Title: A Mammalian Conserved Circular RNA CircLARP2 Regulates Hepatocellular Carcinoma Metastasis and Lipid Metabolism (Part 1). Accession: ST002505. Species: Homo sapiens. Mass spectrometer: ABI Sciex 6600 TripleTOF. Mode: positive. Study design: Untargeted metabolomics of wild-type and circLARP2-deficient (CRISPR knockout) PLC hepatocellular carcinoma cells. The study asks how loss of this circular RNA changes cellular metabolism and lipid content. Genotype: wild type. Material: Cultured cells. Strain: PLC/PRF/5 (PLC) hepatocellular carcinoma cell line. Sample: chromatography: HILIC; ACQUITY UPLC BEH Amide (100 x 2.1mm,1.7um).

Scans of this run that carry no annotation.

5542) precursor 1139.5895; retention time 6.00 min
above 30% of base peak: [1139.5919]
5-30%: [1109.6730]

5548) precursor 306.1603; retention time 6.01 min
above 30% of base peak: [70.0620; 120.0074; 164.0322; 165.0290; 165.0362; 175.1218; 112.0840; 120.9962; 132.0679; 164.0160; 175.1088]

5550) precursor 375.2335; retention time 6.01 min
above 30% of base peak: [262.1395; 70.0679; 112.0840; 115.0867; 173.1248; 245.1202; 245.1400; 262.1622; 72.0782; 114.0939; 120.0074; 129.0908; 147.1176; 175.1144; 185.0914; 199.1102; 219.1245; 245.1070]

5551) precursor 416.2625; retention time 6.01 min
above 30% of base peak: [416.2660; 399.2472]
5-30%: [71.0807; 72.0758; 104.0682; 111.0391; 214.1215; 214.1297; 299.2148; 345.2251; 375.2365]

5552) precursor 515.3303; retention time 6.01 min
above 30% of base peak: [515.3249; 90.0505; 184.0700]

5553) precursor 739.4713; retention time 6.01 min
above 30% of base peak: [355.2285; 721.4757; 721.4946]

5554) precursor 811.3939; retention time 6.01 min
above 30% of base peak: [811.4003]
5-30%: [802.3951]

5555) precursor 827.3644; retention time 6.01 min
above 30% of base peak: [180.0033]

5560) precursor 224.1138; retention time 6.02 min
above 30% of base peak: [59.0556; 70.0667; 86.0605; 45.0349; 72.0758; 89.0611; 114.0909; 142.0873; 208.0255]

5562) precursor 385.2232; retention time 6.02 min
above 30% of base peak: [112.0914; 229.1547; 70.0643; 175.1162; 255.1473; 272.1761; 368.2301; 368.2490; 86.0553; 114.0503; 157.1041; 175.1310; 254.1629]
5-30%: [60.0544; 112.0795; 115.0836; 116.0777; 126.0498]

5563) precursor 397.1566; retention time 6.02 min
above 30% of base peak: [100.0747; 156.0754]
5-30%: [170.0929; 219.0953; 265.1008; 72.0388; 110.0654; 110.0757; 136.0752; 138.0676; 202.0815; 210.0022; 219.0828; 219.1057; 250.0819; 269.1245; 338.1830]

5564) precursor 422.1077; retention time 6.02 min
above 30% of base peak: [104.0653; 235.0483; 351.1588; 404.0797]

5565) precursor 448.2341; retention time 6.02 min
above 30% of base peak: [211.1257; 211.1135; 228.1496; 164.0214; 329.0128; 377.1824]
5-30%: [104.1025; 166.0341; 169.0900; 221.0820; 221.1008; 328.0831; 404.1391; 413.2037]

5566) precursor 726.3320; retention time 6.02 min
above 30% of base peak: [726.3413]
5-30%: [532.2243; 532.1919; 532.2535; 724.0708]

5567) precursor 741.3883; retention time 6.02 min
above 30% of base peak: [741.3853]
5-30%: [726.3035]

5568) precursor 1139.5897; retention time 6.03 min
above 30% of base peak: [1139.5863]
below 5%: [1079.4354; 1135.9982]

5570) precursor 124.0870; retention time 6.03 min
above 30% of base peak: [42.0359; 82.9988; 83.0577; 96.0671; 124.0902]

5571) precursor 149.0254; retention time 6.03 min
above 30% of base peak: [65.0038; 65.0400; 74.0021; 75.0064; 93.0298; 103.0072]

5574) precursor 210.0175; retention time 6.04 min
above 30% of base peak: [72.0842; 122.0915; 84.0789]
5-30%: [59.0459; 70.0679; 94.0627; 96.0740; 112.1108; 118.9936]

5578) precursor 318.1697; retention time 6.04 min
above 30% of base peak: [104.1055; 154.0632; 86.0945; 189.0120]

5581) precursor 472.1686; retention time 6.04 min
above 30% of base peak: [104.1026; 168.9677; 413.1068; 472.1703; 413.1240]
5-30%: [70.0597; 283.0300; 369.0695; 413.0754; 454.2009]

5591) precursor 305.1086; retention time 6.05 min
above 30% of base peak: [164.0323; 119.9998]
5-30%: [62.9816; 174.0153; 176.0641; 176.0753; 174.0023; 242.0652; 269.0717]

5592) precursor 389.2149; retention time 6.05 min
above 30% of base peak: [389.2115]
5-30%: [172.1039; 115.0822; 173.0915; 203.1458; 70.0597; 141.9835; 158.0903; 169.0609; 173.1063; 189.1338; 238.9945; 319.1825; 371.2079; 46.0630; 46.0687; 111.0377; 112.0335]

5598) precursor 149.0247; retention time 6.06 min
above 30% of base peak: [65.0389; 89.0519; 61.0824; 65.0038; 73.9997; 93.0257]

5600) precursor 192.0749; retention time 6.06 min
above 30% of base peak: [121.0937]

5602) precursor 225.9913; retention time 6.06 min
above 30% of base peak: [59.0600]

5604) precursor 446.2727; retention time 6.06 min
above 30% of base peak: [164.0269; 446.2667]
5-30%: [305.0746; 375.2312; 119.9982; 429.2385; 62.9849; 225.1668; 305.0526; 327.0888]
below 5%: [60.0511; 112.0855; 140.0778; 140.0878; 157.1060; 183.1485; 211.1402; 253.1671]

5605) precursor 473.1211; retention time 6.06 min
above 30% of base peak: [191.0518; 164.0305; 191.0402; 332.0736; 473.1205]

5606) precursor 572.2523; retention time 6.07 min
above 30% of base peak: [510.2496; 554.2493; 446.1094; 452.2026; 510.2655]

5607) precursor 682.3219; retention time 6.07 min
above 30% of base peak: [357.1859]

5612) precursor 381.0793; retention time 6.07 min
above 30% of base peak: [240.0229; 263.0661; 381.0814]

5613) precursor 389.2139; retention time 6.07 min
above 30% of base peak: [70.0655; 74.0577; 89.0611; 115.0851; 141.9851; 158.0885; 203.1396; 203.1576; 215.1178; 239.0030; 239.0225; 259.1470; 292.1158; 345.1962; 116.0671; 158.0973; 158.1185; 172.1111]

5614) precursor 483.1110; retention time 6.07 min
above 30% of base peak: [133.0904]

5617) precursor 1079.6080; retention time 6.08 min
above 30% of base peak: [1079.6154]
5-30%: [1020.0624]

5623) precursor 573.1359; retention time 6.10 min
above 30% of base peak: [432.0987; 446.1176]
5-30%: [305.0619; 305.0889; 432.1162; 291.0406; 446.0938; 150.0103; 164.0176; 164.0410; 291.0574; 446.1413; 179.9918; 360.9638; 424.0800; 432.0198; 444.9341; 454.1074]

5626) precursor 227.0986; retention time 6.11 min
above 30% of base peak: [110.0727; 69.0715; 84.0775; 84.9922; 111.0864; 119.0456; 182.0772]

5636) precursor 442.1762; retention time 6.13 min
above 30% of base peak: [442.1794; 345.1337; 239.1117]
5-30%: [221.0841; 195.0719; 226.0638; 226.0701; 244.0785; 299.1103; 398.1613; 59.0589; 142.0421; 221.1008; 226.0490; 244.0916; 301.0894; 301.1187; 323.0628]

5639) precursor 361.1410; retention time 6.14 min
above 30% of base peak: [315.1434; 211.0769; 116.0520; 316.1195; 344.1086; 257.0883]
5-30%: [84.0776; 85.0325; 269.1362; 286.0760; 70.0703; 81.0719; 129.1052; 145.0507; 209.0951; 229.1208; 234.0800; 237.0888]

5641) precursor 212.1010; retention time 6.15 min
above 30% of base peak: [136.9389; 167.0734]

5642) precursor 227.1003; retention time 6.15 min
above 30% of base peak: [110.0699; 84.0879; 87.0962]

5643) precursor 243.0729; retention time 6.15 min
above 30% of base peak: [122.0667; 122.0760; 123.0764; 81.0440; 156.0457; 156.0615]

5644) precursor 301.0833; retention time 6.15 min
above 30% of base peak: [152.0310; 170.0398; 152.0379; 172.0394; 181.0607; 256.0641]

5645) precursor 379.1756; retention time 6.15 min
above 30% of base peak: [198.9675; 232.0912; 349.1579]

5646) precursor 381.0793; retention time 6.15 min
above 30% of base peak: [182.0206; 104.1083; 212.0907; 232.9826; 263.0573; 292.0824]

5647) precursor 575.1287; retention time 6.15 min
above 30% of base peak: [241.0343; 335.1176; 416.0883; 335.0919]
5-30%: [160.0470; 176.0659; 295.0656; 370.0663; 120.0136; 151.9738; 151.9842; 195.0229; 217.0659; 223.0170; 297.0773; 434.0616]

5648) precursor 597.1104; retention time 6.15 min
above 30% of base peak: [597.1187; 253.1313; 438.0935; 519.1505]
5-30%: [268.1068; 418.0541; 418.0800; 438.0552; 553.1350]

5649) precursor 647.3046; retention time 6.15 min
above 30% of base peak: [647.3138; 414.1958; 315.1209]
5-30%: [169.1304; 297.1160; 315.1484; 414.2187; 436.7298; 446.0975; 498.2087; 506.0904; 515.2230; 515.2485; 598.7887; 603.2292; 614.3136; 630.2559; 630.2736]

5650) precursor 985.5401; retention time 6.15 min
above 30% of base peak: [985.5375]
5-30%: [710.3729; 728.3770; 781.3784; 862.4998; 865.3951; 880.4618; 880.4910; 880.5535; 924.5824; 967.4505; 982.4079]

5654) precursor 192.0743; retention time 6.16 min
above 30% of base peak: [55.0536]

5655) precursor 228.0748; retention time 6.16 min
above 30% of base peak: [59.0632; 83.0615; 95.0821; 123.0638]

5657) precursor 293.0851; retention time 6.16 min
above 30% of base peak: [293.0869; 132.1001]

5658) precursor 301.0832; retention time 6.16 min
above 30% of base peak: [256.0662; 152.0274; 172.0429; 70.0596; 151.0932; 169.1083; 170.0324; 172.0319; 238.0394]

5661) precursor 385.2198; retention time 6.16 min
above 30% of base peak: [270.1583; 385.2184; 115.0836; 116.0686; 255.1473; 272.1714; 325.9916; 70.0608; 86.0592; 112.0855; 114.0488; 114.0608; 175.1217; 229.1589; 288.1808; 326.1591]
5-30%: [139.0633; 140.0760]

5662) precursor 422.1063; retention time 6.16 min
above 30% of base peak: [351.1509; 221.0193; 97.0281; 105.1115; 222.0232; 280.0731; 280.0942; 281.0805; 317.0319; 317.0519; 351.1588; 404.0741; 404.0939]

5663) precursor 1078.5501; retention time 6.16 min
above 30% of base peak: [1078.5585]
below 5%: [1075.1599; 1075.2245]

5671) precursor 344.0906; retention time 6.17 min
above 30% of base peak: [344.0901; 326.0855; 269.0554]
5-30%: [197.0355; 225.0633; 269.0807; 280.0731; 326.1185; 84.0827; 86.9021; 129.0636; 133.0790; 175.1496; 197.0454; 241.0669; 280.0919; 298.0685; 308.1255]

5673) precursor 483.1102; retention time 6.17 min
above 30% of base peak: [280.0895; 296.0728; 104.1068; 221.0172; 296.0825; 236.9869; 280.1083; 296.0558]
5-30%: [70.0690; 198.9753; 221.0256; 236.9999; 296.0414; 467.1180]

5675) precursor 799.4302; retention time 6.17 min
above 30% of base peak: [623.3425; 524.2792; 623.3670; 280.0872; 280.1083; 453.2338; 453.2548; 524.3018; 354.1724; 524.2599; 710.3612; 710.3949; 781.4014; 796.9865]
5-30%: [221.0047; 425.2445; 453.2727; 537.2122]

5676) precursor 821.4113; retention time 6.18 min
above 30% of base peak: [821.4217]
below 5%: [799.4321; 799.4003; 799.4639; 818.8140; 818.8421; 818.8743]

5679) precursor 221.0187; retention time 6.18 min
above 30% of base peak: [90.0372; 132.0760]
